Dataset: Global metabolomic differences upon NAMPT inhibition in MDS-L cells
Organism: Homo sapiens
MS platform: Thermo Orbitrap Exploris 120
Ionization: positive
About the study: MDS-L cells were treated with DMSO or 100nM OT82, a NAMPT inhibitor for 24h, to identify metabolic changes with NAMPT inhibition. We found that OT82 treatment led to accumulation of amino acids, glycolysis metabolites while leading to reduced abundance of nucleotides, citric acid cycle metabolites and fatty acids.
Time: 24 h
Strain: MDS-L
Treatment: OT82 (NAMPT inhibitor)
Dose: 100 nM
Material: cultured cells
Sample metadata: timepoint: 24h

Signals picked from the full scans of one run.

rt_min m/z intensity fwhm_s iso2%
2.25 373.256 5.0e4 2 -
2.25 502.281 4.9e4 1 -
2.25 528.670 4.7e4 1 -
2.25 223.169 4.7e4 2 -
2.25 367.246 3.9e4 4 -
2.25 227.201 3.7e4 2 -
2.25 376.357 3.5e4 2 -
2.25 368.301 3.3e4 2 -
2.25 102.092 3.2e4 22 -
2.25 87.004 3.2e4 4 -
2.25 734.571 3.1e4 5 -
2.25 767.578 2.9e4 5 -
2.25 785.589 2.6e4 6 -
2.25 452.359 2.5e4 5 -
2.25 329.230 1.0e5 2 -
2.25 323.162 8.9e4 2 -
2.25 459.329 5.4e4 4 -
2.25 205.159 5.0e4 2 -
2.25 444.275 3.7e4 1 -
2.25 141.983 3.6e4 7 -
2.25 187.148 3.1e4 3 -
2.25 546.270 2.8e4 1 -
2.25 180.081 2.7e4 1 -
2.25 383.204 2.6e4 7 -
2.26 474.285 1.7e5 4 -
2.26 488.301 1.0e5 2 -
2.26 90.008 8.2e4 4 -
2.26 209.946 7.7e4 9 -
2.26 446.254 6.7e4 2 -
2.26 129.127 5.1e4 2 -
2.26 112.520 4.8e4 2 -
2.26 536.166 3.7e4 8 -
2.26 230.211 3.5e4 2 -
2.26 283.263 3.4e4 2 -
2.26 430.841 3.3e4 4 -
2.26 465.225 3.0e4 2 -
2.26 194.118 2.8e4 6 -
2.26 187.126 2.8e4 6 -
2.26 790.537 2.6e4 7 -
2.26 391.165 2.3e5 1 -
